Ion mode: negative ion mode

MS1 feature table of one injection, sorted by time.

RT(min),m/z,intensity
17.17,791.615,2.8e1
17.17,114.937,2.6e1
17.17,691.518,2.3e1
17.18,917.678,7.7e1
17.18,930.689,7.3e1
17.18,1104.844,6.4e1
17.18,965.796,6.4e1
17.18,655.498,5.9e1
17.18,1197.896,5.5e1
17.18,1162.881,5.4e1
17.18,1125.801,4.1e1
17.18,803.579,4.0e1
17.19,117.928,7.7e1
17.19,1131.852,7.6e1
17.19,1197.928,5.5e1
17.19,957.728,4.1e1
17.19,777.593,3.1e1
17.19,125.903,1.8e1
17.20,763.581,6.9e1
17.20,1118.843,6.4e1
17.20,799.591,5.7e1
17.20,1115.810,4.4e1
17.20,1012.795,3.0e1
17.20,1010.794,2.4e1
17.20,1204.839,2.1e1
17.21,1049.784,8.6e1
17.21,787.539,6.1e1
17.21,1109.875,5.5e1
17.21,919.686,4.8e1
17.21,1087.803,4.5e1
17.21,1212.901,4.3e1
17.21,656.504,3.3e1
17.21,925.231,2.9e1
17.21,996.771,2.6e1
17.22,903.688,9.1e1
17.22,200.861,9.0e1
17.22,1079.803,7.4e1
17.22,1225.873,6.0e1
17.22,1034.781,5.9e1
17.22,986.790,4.7e1
17.22,1153.830,4.5e1
17.22,982.781,4.2e1
17.22,1142.850,4.0e1
17.22,1014.801,3.9e1
17.22,1020.767,3.3e1
17.22,991.746,3.3e1
17.23,1000.798,8.0e1
17.23,1035.780,7.5e1
17.23,871.666,6.3e1
17.23,984.796,6.1e1
17.23,1253.894,4.6e1
17.23,713.503,4.5e1
17.23,1057.821,2.1e1
17.23,1117.850,7.3e1
17.23,899.664,6.6e1
17.23,918.686,6.0e1
17.23,1051.793,5.0e1
17.23,845.617,4.9e1
17.23,1175.865,4.7e1
17.24,797.542,8.4e1
17.24,1150.855,6.8e1
17.24,1141.836,6.6e1
17.24,957.702,4.2e1
17.24,1439.003,2.7e1
17.25,1093.846,8.2e1
17.25,144.927,5.3e1
17.25,395.263,3.3e1
17.25,686.513,3.2e1
17.25,1236.830,2.5e1
17.26,627.468,5.9e1
17.26,764.593,4.1e1
17.26,1128.825,3.0e1
17.27,965.792,6.0e1
17.27,924.720,4.6e1
17.27,1181.842,3.5e1
17.27,933.694,3.1e1
17.27,1116.836,2.8e1
17.27,1219.793,2.7e1
17.27,123.906,1.9e1
17.27,1068.791,1.8e1
17.28,711.507,4.9e1
17.28,1117.863,4.7e1
17.28,822.618,2.8e1
17.28,979.782,7.8e1
17.28,899.676,7.5e1
17.28,691.535,5.4e1
17.28,713.510,4.8e1
17.28,995.753,3.8e1
17.28,1165.856,3.6e1
17.28,863.666,2.9e1
17.28,263.173,2.7e1
17.29,925.695,5.3e1
17.29,1226.895,4.7e1
17.29,832.600,4.4e1
17.29,1009.755,4.2e1
17.29,1337.993,3.3e1
17.29,1022.763,3.2e1
17.29,765.606,3.2e1
17.29,920.695,2.5e1
17.29,928.700,2.4e1
17.30,725.551,6.8e1
17.30,1158.852,4.1e1
17.30,1047.775,4.1e1
17.30,939.726,3.0e1
17.31,769.454,8.0e1
17.31,1150.874,6.5e1
17.31,1195.875,4.6e1
17.31,776.578,4.0e1
17.31,895.714,2.2e1
17.31,1296.946,2.0e1
17.32,1033.767,6.5e1
17.32,980.792,5.5e1
17.32,818.551,4.8e1
17.32,945.699,4.2e1
17.33,903.685,6.4e1
17.33,1079.784,5.1e1
17.33,701.513,3.5e1
17.33,848.636,3.2e1
17.33,1167.820,2.7e1
17.34,965.805,8.3e1
17.34,1142.850,4.7e1
17.34,1169.825,4.5e1
17.34,1253.913,4.4e1
17.34,919.707,4.2e1
17.34,726.562,3.6e1
17.34,717.535,3.6e1
17.34,978.739,3.3e1
17.34,903.673,7.5e1
17.34,985.808,5.5e1
17.34,1157.832,4.9e1
17.34,1102.816,4.5e1
17.34,860.625,4.0e1
17.34,667.497,2.7e1
17.35,1151.844,7.0e1
17.35,799.606,6.1e1
17.35,1226.881,5.5e1
17.35,1145.866,4.4e1
17.35,996.768,3.6e1
17.35,1126.802,3.4e1
17.35,1045.786,3.2e1
17.35,1048.775,2.8e1
17.35,713.194,2.3e1
17.36,911.715,5.7e1
17.36,1006.775,4.5e1
17.36,1196.882,3.9e1
17.36,1154.827,3.7e1
17.36,819.579,3.4e1
17.36,1156.834,3.3e1
17.36,613.439,3.0e1
17.37,983.797,8.7e1
17.37,685.515,8.3e1
17.37,806.631,6.0e1
17.37,937.702,3.6e1
17.38,528.451,7.9e1
17.38,599.379,5.6e1
17.38,711.518,5.5e1
17.38,924.739,5.1e1
17.38,1129.830,3.9e1
17.38,1339.023,2.8e1
17.39,807.620,4.3e1
17.39,995.790,4.2e1
17.39,912.708,3.7e1
17.39,656.507,3.3e1
17.39,707.501,2.0e1
17.39,917.676,9.0e1
17.39,700.507,6.6e1
17.39,481.333,6.1e1
17.39,1144.842,5.6e1
17.39,1160.825,2.8e1
17.39,102.939,1.6e1
17.40,1078.821,6.9e1
17.40,599.388,6.1e1
17.40,1163.846,5.9e1
17.40,1142.830,5.9e1
17.40,1034.781,5.5e1
17.40,585.391,5.2e1
17.40,577.449,4.5e1
17.40,1338.011,4.1e1
17.41,799.588,7.3e1
17.41,873.672,7.1e1
17.41,980.781,6.7e1
17.41,925.688,6.6e1
17.41,1104.841,5.8e1
17.41,815.601,5.0e1
17.41,1109.844,4.9e1
17.41,1080.818,4.4e1
17.41,1241.855,4.4e1
17.41,1255.902,4.3e1
17.41,574.439,4.2e1
17.41,199.856,4.2e1
17.41,819.560,3.8e1
17.41,713.528,3.6e1
17.41,1178.850,3.5e1
17.41,994.776,3.4e1
17.41,686.499,3.1e1
17.41,1116.823,3.0e1
17.41,1210.883,2.8e1
17.41,293.184,2.3e1
17.42,1117.837,7.3e1
17.42,847.625,7.0e1
17.42,467.350,6.0e1
17.42,1175.866,5.2e1
17.42,861.627,3.7e1
17.42,1267.890,2.8e1
17.42,848.644,2.6e1
17.43,965.783,9.0e1
17.43,889.678,6.7e1
17.43,113.929,6.2e1
17.43,759.608,5.8e1
17.43,1162.864,5.6e1
17.43,1021.758,5.1e1
17.43,1066.788,4.8e1
17.43,995.770,4.6e1
17.43,1153.830,4.1e1
17.43,904.694,4.0e1
17.43,1159.846,3.6e1
17.43,761.605,2.9e1
17.43,1086.794,2.8e1
17.43,1130.832,2.4e1
17.43,263.167,2.3e1
17.44,1137.872,9.1e1
17.44,913.692,6.3e1
17.44,918.702,6.0e1
17.44,1101.833,5.6e1
17.44,719.538,5.5e1
17.44,1019.786,4.4e1
17.44,1022.744,4.1e1
17.44,1097.781,2.4e1
17.45,685.497,8.4e1
17.45,1151.863,8.2e1
17.45,1079.810,6.3e1
17.45,1132.857,5.9e1
17.45,655.494,5.8e1
17.45,763.597,5.1e1
17.45,977.750,3.9e1
17.45,800.595,3.8e1
17.45,395.255,2.8e1
17.45,1268.896,2.5e1
17.45,983.785,9.1e1
17.45,846.626,7.6e1
17.45,1118.840,6.1e1
17.45,1225.904,6.1e1
17.45,1150.883,5.6e1
17.45,981.790,5.4e1
17.45,1129.827,5.4e1
17.45,1197.895,5.2e1
17.45,1339.002,3.6e1
17.45,833.652,3.1e1
17.45,1043.765,3.0e1
17.45,753.576,2.6e1
17.46,1239.895,6.3e1
17.46,1175.850,4.7e1
17.46,993.745,4.3e1
17.46,764.586,4.1e1
17.46,967.761,3.4e1
17.46,713.185,2.5e1
17.46,1016.793,2.2e1
17.46,1236.886,1.8e1
17.47,831.600,5.1e1
17.47,627.445,4.6e1
17.47,1196.882,3.7e1
17.47,1352.970,3.4e1
17.47,1012.785,3.0e1
17.47,726.524,2.6e1
17.47,1113.799,2.5e1
17.47,1073.789,2.4e1
17.47,1099.815,2.4e1
17.47,971.806,2.1e1
17.48,1117.849,7.6e1
17.48,945.715,4.2e1
17.48,996.758,3.7e1
17.48,1183.840,3.7e1
17.48,1247.842,2.7e1
17.48,395.267,2.7e1
17.48,1442.023,2.5e1
17.48,529.437,2.4e1
17.49,845.620,9.0e1
17.49,1150.857,8.3e1
17.49,930.705,7.2e1
17.49,1351.991,4.2e1
17.49,485.280,4.1e1
17.49,914.684,3.8e1
17.49,574.448,3.7e1
17.49,1037.803,3.2e1
17.49,958.706,2.6e1
17.49,1213.865,2.0e1
17.50,134.896,8.8e1
17.50,747.479,7.6e1
17.50,806.621,6.5e1
17.50,910.750,4.9e1
17.50,1001.817,3.6e1
17.50,656.518,2.9e1
17.50,468.324,2.7e1
17.50,1043.775,2.5e1
17.50,438.342,2.3e1
17.50,1058.794,1.6e1
17.50,930.727,6.3e1
17.50,1005.757,5.7e1
17.50,113.928,5.5e1
17.50,1177.865,4.3e1
17.50,144.924,3.8e1
17.50,1168.846,2.6e1
17.50,1015.789,2.2e1
17.51,1179.852,8.8e1
17.51,845.610,8.3e1
17.51,943.713,8.0e1
17.51,1093.844,7.4e1
17.51,1145.840,6.4e1
17.51,1035.764,6.4e1
17.51,1066.787,5.6e1
17.51,1144.837,5.3e1
17.51,913.708,4.4e1
17.51,1253.886,4.3e1
17.51,1088.803,3.7e1
17.51,1173.849,3.2e1
17.51,938.730,2.7e1
17.52,1166.852,3.8e1
17.52,1020.779,3.3e1
17.52,874.653,3.1e1
17.52,972.751,2.6e1
17.53,1000.796,7.4e1
17.53,759.600,4.6e1
17.53,1115.823,4.4e1
17.53,994.745,4.2e1
17.53,1128.828,3.7e1
17.53,136.894,3.4e1
17.53,1127.855,3.1e1
17.53,941.705,3.0e1
17.53,1017.748,3.0e1
17.54,1137.849,8.3e1
17.54,711.520,7.2e1
17.54,919.693,6.7e1
17.54,1157.851,5.0e1
17.54,1019.762,4.9e1
17.54,803.573,4.4e1
17.54,789.581,4.4e1
17.54,199.853,4.2e1
17.54,912.686,3.2e1
17.54,792.590,2.3e1
17.55,965.795,9.2e1
17.55,831.623,5.8e1
17.55,1006.772,5.5e1
17.55,1225.898,5.3e1
17.55,971.754,4.1e1
17.55,1170.847,3.3e1
17.55,643.434,3.2e1
17.56,711.527,8.0e1
17.56,883.688,4.9e1
17.56,1113.820,3.4e1
17.56,1267.912,3.3e1
17.56,1205.793,3.0e1
17.56,681.505,2.6e1
17.56,1225.876,5.2e1
17.56,1181.826,5.1e1
17.56,1209.901,4.5e1
17.56,945.710,3.5e1
17.57,993.755,5.9e1
17.57,800.603,4.3e1
17.57,1165.850,4.2e1
17.57,945.695,4.1e1
17.57,1159.850,2.7e1
17.57,922.701,2.0e1
17.58,781.623,5.3e1
17.58,1210.842,3.8e1
17.58,125.932,2.8e1
17.58,1338.013,2.6e1
17.58,815.605,2.6e1
17.59,214.836,8.3e1
17.59,1142.849,6.9e1
17.59,585.396,5.2e1
17.59,1011.778,4.6e1
17.59,760.616,3.9e1
17.59,1116.827,3.3e1
17.59,991.775,3.1e1
17.59,1061.778,3.0e1
17.60,882.720,3.5e1
17.61,1101.820,7.2e1
17.61,995.781,4.6e1
17.61,1027.802,3.8e1
17.61,1025.785,3.7e1
17.61,216.839,3.2e1
17.61,1073.766,2.9e1
17.61,292.803,2.5e1
17.61,1000.819,8.5e1
17.61,806.615,5.9e1
17.61,1145.843,5.8e1
17.61,1013.797,5.8e1
17.61,130.936,5.4e1
17.61,782.627,5.1e1
17.61,216.834,3.9e1
17.61,912.702,3.6e1
17.61,791.575,3.6e1
17.61,1046.788,2.2e1
17.62,1103.846,8.9e1
17.62,909.734,8.0e1
17.62,1163.861,7.1e1
17.62,123.906,7.1e1
17.62,1118.856,6.5e1
17.62,1196.858,4.9e1
17.62,904.693,3.0e1
